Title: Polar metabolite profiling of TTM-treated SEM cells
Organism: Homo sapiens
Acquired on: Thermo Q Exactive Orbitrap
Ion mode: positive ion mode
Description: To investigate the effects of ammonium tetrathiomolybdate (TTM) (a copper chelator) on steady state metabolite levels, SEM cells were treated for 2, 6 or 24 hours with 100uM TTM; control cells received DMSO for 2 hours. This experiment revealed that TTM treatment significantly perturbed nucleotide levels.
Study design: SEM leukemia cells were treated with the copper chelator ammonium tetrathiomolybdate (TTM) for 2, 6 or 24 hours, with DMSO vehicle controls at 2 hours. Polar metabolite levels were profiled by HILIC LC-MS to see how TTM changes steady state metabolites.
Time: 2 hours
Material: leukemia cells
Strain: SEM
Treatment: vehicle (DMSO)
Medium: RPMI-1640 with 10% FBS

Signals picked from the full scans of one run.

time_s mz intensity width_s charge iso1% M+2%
492 116.107 2.4e5 214 - - -
492 420.115 2.3e5 45 - - -
493 386.109 3.3e5 34 - - -
494 299.088 6.7e5 21 - - -
494 123.100 3.0e5 182 - - -
494 240.087 2.5e5 16 - - -
494 320.135 2.1e5 17 - - -
494 213.051 2.0e5 22 - - -
494 337.125 2.0e5 15 - - -
495 158.093 7.7e5 31 - - -
495 202.181 6.0e5 821 - - -
495 329.099 4.6e5 34 - - -
495 305.088 3.4e5 22 - - -
495 378.152 2.6e5 11 - - -
495 368.156 2.2e5 22 - - -
495 254.087 1.9e5 18 - - -
496 331.114 4.4e5 56 - - -
496 342.083 2.7e5 64 - - -
496 178.123 2.3e5 23 - - -
496 296.077 2.3e5 52 - - -
496 72.045 2.1e5 12 - - -
496 215.103 2.0e5 11 - - -
498 326.089 9.5e5 34 - - -
498 332.098 8.4e5 60 - - -
498 340.048 8.2e5 8 - - -
498 446.055 8.0e5 8 - - -
498 345.081 5.3e5 45 - - -
498 501.055 4.4e5 5 - - -
498 354.084 4.2e5 15 - - -
498 275.124 3.8e5 25 - - -
498 147.040 3.8e5 14 - - -
498 497.062 3.7e5 7 - - -
498 118.123 3.3e5 38 - - -
498 269.066 3.3e5 21 - - -
498 393.052 3.0e5 6 - - -
498 331.045 3.0e5 22 - - -
498 285.061 2.8e5 24 - - -
498 347.118 2.3e5 15 - - -
499 709.075 8.6e5 8 - - -
499 444.058 6.6e5 8 - - -
499 499.058 5.8e5 7 - - -
499 196.074 5.5e5 22 - - -
499 336.054 5.5e5 8 - - -
499 448.052 4.6e5 6 - - -
499 285.048 4.6e5 7 - - -
499 179.041 4.2e5 6 - - -
499 177.044 4.2e5 6 - - -
499 403.086 4.1e5 28 - - -
499 257.085 4.1e5 15 - - -
499 325.032 4.0e5 33 - - -
499 342.045 3.6e5 7 - - -
499 391.054 3.3e5 5 - - -
499 219.107 2.8e5 9 - - -
499 144.175 2.6e5 51 - - -
499 297.108 2.2e5 24 - - -
500 321.130 4.7e5 48 - - -
500 719.060 4.1e5 7 - - -
500 220.095 3.8e5 12 - - -
500 202.091 3.8e5 17 - - -
500 360.093 3.4e5 60 - - -
500 363.122 2.3e5 12 - - -
500 286.056 2.0e5 14 - - -
500 436.146 1.8e5 22 - - -
501 136.061 4.1e5 16 - - -
501 266.124 3.4e5 13 - - -
501 366.140 3.1e5 62 - - -
501 401.120 2.7e5 22 - - -
501 441.272 2.6e5 45 - - -
501 414.104 2.4e5 23 - - -
501 354.140 2.4e5 21 - - -
501 345.130 2.1e5 39 - - -
501 124.063 1.9e5 5 - - -
503 306.083 3.5e5 62 - - -
503 203.077 2.5e5 5 - - -
503 346.076 2.1e5 13 - - -
505 287.088 9.8e5 25 - - -
505 326.126 5.7e5 22 - - -
505 566.001 4.6e5 17 - - -
505 371.109 4.0e5 43 - - -
505 275.096 3.5e5 20 - - -
505 446.130 3.5e5 36 - - -
505 281.077 3.1e5 32 - - -
505 319.009 2.6e5 9 - - -
505 193.090 2.6e5 37 - - -
505 151.097 2.1e5 103 - - -
505 167.034 2.0e5 12 - - -
505 382.115 1.9e5 7 - - -
505 173.064 1.6e5 5 - - -
506 324.129 8.9e5 33 - - -
506 285.109 8.0e5 37 - - -
506 228.051 5.7e5 22 - - -
506 345.093 2.7e5 16 - - -
507 216.098 2.5e5 17 - - -
507 328.115 2.0e5 12 - - -
507 189.051 1.8e5 8 - - -
508 288.071 4.5e5 34 - - -
508 263.124 3.4e5 29 - - -
509 231.048 2.4e5 14 - - -
509 296.132 1.8e5 9 - - -
509 193.134 1.6e5 7 - - -
509 384.093 1.5e5 15 - - -
510 106.087 3.7e5 36 - - -
510 292.115 2.7e5 25 - - -
510 366.133 2.2e5 7 - - -
510 332.147 2.0e5 14 - - -
510 267.091 1.9e5 9 - - -
511 147.092 1.7e5 10 - - -
513 414.125 2.6e5 36 - - -
514 290.135 3.9e5 16 - - -
514 416.998 2.5e5 26 - - -
514 103.059 2.4e5 18 - - -
514 178.123 1.7e5 9 - - -
515 269.114 9.6e5 15 - - -
515 499.218 6.5e5 11 - - -
515 197.056 4.0e5 16 - - -
515 142.134 2.9e5 54 - - -
515 255.060 2.1e5 7 - - -
515 95.061 1.6e5 76 - - -
516 288.108 9.7e5 60 - - -
516 310.114 8.2e5 56 - - -
516 78.067 4.7e5 16 - - -
516 274.112 2.6e5 22 - - -
516 294.110 2.6e5 13 - - -
516 256.103 1.9e5 14 - - -
517 395.016 8.3e5 24 - - -
517 258.099 7.5e5 17 - - -
517 333.061 7.4e5 15 - - -
517 107.066 7.0e5 13 - - -
517 132.071 6.9e5 10 - - -
517 182.045 5.5e5 20 - - -
517 544.176 3.9e5 25 - - -
517 142.000 2.6e5 12 - - -
517 410.990 2.5e5 15 - - -
518 337.095 4.6e5 31 - - -
518 212.213 4.5e5 203 - - -
518 426.125 3.6e5 21 - - -
518 338.087 3.0e5 32 - - -
518 229.119 3.0e5 22 - - -
518 327.109 2.9e5 15 - - -
518 397.042 2.4e5 7 - - -
518 475.019 2.3e5 10 - - -
518 355.114 1.8e5 7 - - -
518 120.045 1.7e5 14 - - -
518 332.109 1.7e5 9 - - -
519 184.074 7.1e5 13 - - -
519 261.058 6.3e5 25 - - -
519 251.124 5.9e5 16 - - -
519 304.114 5.5e5 11 - - -
519 280.093 3.6e5 17 - - -
519 259.108 3.5e5 9 - - -
519 460.147 2.9e5 9 - - -
519 323.109 2.9e5 25 - - -
519 482.152 2.5e5 22 - - -
519 333.108 1.9e5 24 - - -
519 349.020 1.8e5 11 - - -
519 386.109 1.8e5 18 - - -
519 295.057 1.7e5 18 - - -
519 285.072 1.6e5 15 - - -
521 198.040 7.9e5 14 - - -
521 379.031 6.0e5 10 - - -
521 135.096 5.8e5 10 - - -
521 357.119 4.8e5 9 - - -
521 362.075 4.4e5 11 - - -
521 125.000 3.9e5 13 - - -
521 356.099 3.5e5 66 - - -
521 374.076 3.1e5 9 - - -
521 305.068 3.0e5 7 - - -
521 379.045 2.9e5 12 - - -
521 256.093 2.1e5 10 - - -
521 295.212 1.9e5 15 - - -
521 117.139 1.8e5 66 - - -
522 170.129 8.5e5 24 - - -
522 159.077 8.3e5 15 - - -
522 489.141 6.4e5 25 - - -
522 365.119 5.7e5 21 - - -
522 380.120 5.6e5 61 - - -
522 378.104 5.2e5 30 - - -
522 394.135 5.2e5 60 - - -
522 422.131 3.8e5 63 - - -
522 430.136 3.6e5 18 - - -
522 431.088 3.3e5 23 - - -
522 385.053 3.3e5 12 - - -
522 472.148 3.1e5 8 - - -
522 299.124 2.8e5 29 - - -
522 288.056 2.6e5 23 - - -
522 470.152 2.5e5 30 - - -
522 484.168 2.3e5 16 - - -
522 226.092 2.1e5 23 - - -
522 317.087 2.0e5 17 - - -
523 355.024 5.3e5 20 - - -
523 179.075 3.1e5 18 - - -
523 149.045 2.9e5 13 - - -
523 412.146 2.4e5 36 - - -
523 512.162 2.1e5 15 - - -
523 240.051 1.8e5 16 - - -
523 114.111 1.7e5 9 - - -
524 164.092 3.1e5 13 - - -
524 452.141 2.0e5 39 - - -
524 722.512 2.0e5 128 - - -
524 328.124 1.9e5 15 - - -
525 287.077 4.9e5 17 - - -
525 440.141 4.4e5 32 - - -
525 317.098 3.8e5 21 - - -
525 436.146 1.5e5 12 - - -
526 318.119 6.1e5 62 - - -
526 345.093 3.2e5 18 - - -
526 384.114 3.2e5 18 - - -
526 273.072 2.8e5 16 - - -
526 211.019 2.8e5 24 - - -
526 177.087 2.0e5 14 - - -
526 307.114 1.9e5 23 - - -
526 384.093 1.3e5 17 - - -
528 204.044 6.6e5 31 - - -
528 300.120 3.5e5 17 - - -
528 219.117 2.3e5 22 - - -
528 391.139 2.0e5 46 - - -
528 321.102 1.6e5 6 - - -
528 227.067 1.5e5 10 - - -
528 351.112 1.5e5 8 - - -
529 205.082 6.1e5 30 - - -
529 323.096 4.3e5 14 - - -
529 367.135 3.8e5 20 - - -
529 354.140 2.2e5 24 - - -
529 291.070 2.0e5 7 - - -
529 426.162 2.0e5 7 - - -
529 464.141 1.8e5 8 - - -
529 297.060 1.7e5 5 - - -
530 257.066 7.6e5 13 - - -
530 410.131 7.2e5 23 - - -
530 382.135 3.9e5 60 - - -
530 409.118 3.8e5 21 - - -
530 358.073 3.3e5 38 - - -
530 360.141 3.2e5 15 - - -
530 269.066 2.0e5 24 - - -
530 236.113 1.6e5 43 - - -
530 363.104 1.4e5 7 - - -
531 298.056 2.7e5 12 - - -
531 454.157 2.3e5 21 - - -
532 340.124 6.7e5 48 - - -
532 371.043 4.4e5 16 - - -
532 270.109 3.5e5 28 - - -
532 317.048 3.4e5 22 - - -
532 374.131 2.2e5 12 - - -
532 333.023 1.9e5 18 - - -
532 248.035 1.7e5 37 - - -
532 368.156 1.7e5 12 - - -
532 305.087 1.6e5 10 - - -
532 327.119 1.4e5 8 - - -
532 401.120 1.3e5 14 - - -
533 265.104 6.3e5 37 - - -
533 373.075 4.6e5 43 - - -
533 213.051 3.9e5 10 - - -
533 396.151 3.6e5 13 - - -
533 276.120 1.5e5 8 - - -
533 176.140 1.1e5 5 - - -
534 329.146 3.4e5 17 - - -
534 444.115 2.8e5 21 - - -
534 144.139 1.8e5 47 - - -
537 143.082 1.7e5 36 - - -
538 332.563 7.5e5 10 2 39 -
538 147.070 7.0e5 15 - - -
538 147.068 2.8e5 17 - - -
538 231.062 2.2e5 16 - - -
538 171.049 1.2e5 20 - - -
538 96.081 1.1e5 10 - - -
539 130.045 9.6e5 7 - - -
539 368.120 6.6e5 23 - - -
539 183.041 6.4e5 12 - - -
539 121.069 6.1e5 15 - - -
539 187.072 4.1e5 22 - - -
539 370.135 4.0e5 46 - - -
539 344.077 3.7e5 9 - - -
539 153.030 3.6e5 8 - - -
539 686.100 3.1e5 15 - - -
539 73.790 2.1e5 12 - - -
539 789.133 2.1e5 10 - - -
539 171.041 2.0e5 14 - - -
539 243.062 1.8e5 15 - - -
539 73.789 1.7e5 15 - - -
539 114.111 1.5e5 29 - - -
539 297.061 1.5e5 29 - - -
539 295.114 1.1e5 14 - - -
539 134.081 1.0e5 8 - - -
540 315.072 6.0e5 44 - - -
540 110.027 4.7e5 13 - - -
540 542.071 3.1e5 12 - - -
540 151.048 2.1e5 16 - - -
540 108.012 2.0e5 14 - - -
540 147.092 2.0e5 24 - - -
540 170.118 1.2e5 8 - - -
541 167.049 3.2e5 13 - - -
541 103.059 1.9e5 20 - - -
541 85.029 1.5e5 18 - - -
541 398.167 1.5e5 29 - - -
541 132.102 1.3e5 33 - - -
541 268.082 1.3e5 23 - - -
541 497.163 1.3e5 13 - - -
541 260.088 1.2e5 17 - - -
543 293.146 3.3e5 8 - - -
543 313.096 2.7e5 17 - - -
543 358.165 2.1e5 17 - - -
543 522.122 1.7e5 7 - - -
543 198.149 1.7e5 33 - - -
543 73.076 1.3e5 21 - - -
543 143.049 1.2e5 6 - - -
543 190.050 1.0e5 10 - - -
544 131.047 4.2e5 16 - - -
544 366.059 2.5e5 13 - - -
544 458.102 1.6e5 8 - - -
544 303.091 1.5e5 10 - - -
544 109.102 1.2e5 13 - - -
545 130.043 4.1e5 9 - - -
545 138.092 2.7e5 716 - - -
545 225.055 2.6e5 14 - - -
545 130.058 2.0e5 15 - - -
545 251.037 1.8e5 10 - - -
545 127.022 1.4e5 9 - - -
545 270.055 1.4e5 25 - - -
545 206.134 1.3e5 10 - - -
545 185.165 1.0e5 10 - - -
546 148.004 3.4e5 20 - - -
546 147.086 2.2e5 12 - - -
546 193.061 1.2e5 20 - - -
546 326.156 9.9e4 9 - - -
547 117.114 7.6e5 38 - - -
547 206.103 6.7e5 14 - - -
547 169.986 2.0e5 24 - - -
547 395.996 1.8e5 46 - - -
547 339.072 1.6e5 9 - - -
547 502.067 1.5e5 27 - - -
547 139.018 1.5e5 23 - - -
547 326.088 1.3e5 7 - - -
547 190.119 1.2e5 6 - - -
547 389.120 1.1e5 10 - - -
547 152.032 9.9e4 9 - - -
548 136.112 4.2e5 318 - - -
548 131.118 1.4e5 18 - - -
548 185.033 9.1e4 6 - - -
549 473.121 5.5e5 12 1 28 -
549 227.067 1.9e5 22 - - -
549 226.083 1.9e5 14 - - -
549 354.104 1.7e5 55 - - -
549 322.077 1.4e5 18 - - -
549 244.191 1.4e5 16 - - -
549 483.147 1.2e5 7 - - -
549 158.082 1.0e5 15 - - -
549 156.029 9.6e4 8 - - -
551 277.104 8.9e5 16 - - -
551 316.103 7.9e5 17 1 16 -
551 153.091 4.6e5 38 - - -
551 347.059 2.9e5 16 - - -
551 238.072 1.9e5 21 - - -
551 140.071 1.7e5 13 - - -
551 74.024 1.5e5 12 - - -
551 155.107 1.5e5 22 - - -
551 295.212 1.4e5 15 - - -
551 317.088 1.2e5 12 - - -
551 115.087 1.1e5 7 - - -
551 197.056 1.1e5 10 - - -
551 273.072 9.6e4 5 - - -
552 116.035 8.6e5 12 - - -
552 245.077 4.9e5 31 - - -
552 393.104 3.4e5 31 - - -
552 177.025 1.3e5 14 - - -
552 114.115 1.2e5 14 - - -
553 155.043 5.4e5 18 - - -
553 513.158 1.3e5 9 - - -
554 285.070 2.1e5 17 - - -
554 277.056 1.5e5 10 - - -
554 412.146 1.1e5 16 - - -
555 361.184 3.2e5 16 - - -
555 247.045 3.1e5 13 - - -
555 155.088 1.6e5 28 - - -
555 544.176 1.3e5 17 - - -
556 403.086 5.0e5 29 - - -
556 299.125 2.7e5 17 - - -
556 223.093 2.0e5 23 - - -
556 209.085 1.5e5 14 - - -
556 470.152 1.4e5 12 - - -
556 176.140 1.3e5 10 - - -
558 327.072 3.8e5 24 - - -
558 256.093 2.4e5 24 - - -
558 426.162 2.0e5 15 - - -
558 170.118 1.3e5 18 - - -
558 328.104 1.0e5 10 - - -
559 269.100 9.3e4 7 - - -
560 120.045 1.7e5 22 - - -
560 364.097 1.6e5 16 - - -
561 87.044 2.5e5 14 - - -
561 100.076 2.0e5 39 - - -
561 270.061 1.6e5 12 - - -
561 248.113 1.5e5 15 - - -
561 283.093 1.2e5 16 - - -
561 413.023 1.1e5 5 - - -
562 191.067 4.7e5 17 - - -
562 312.081 2.6e5 16 - - -
562 145.061 2.3e5 17 - - -
562 210.097 2.1e5 13 - - -
562 265.115 1.8e5 14 - - -
562 486.147 1.6e5 14 - - -
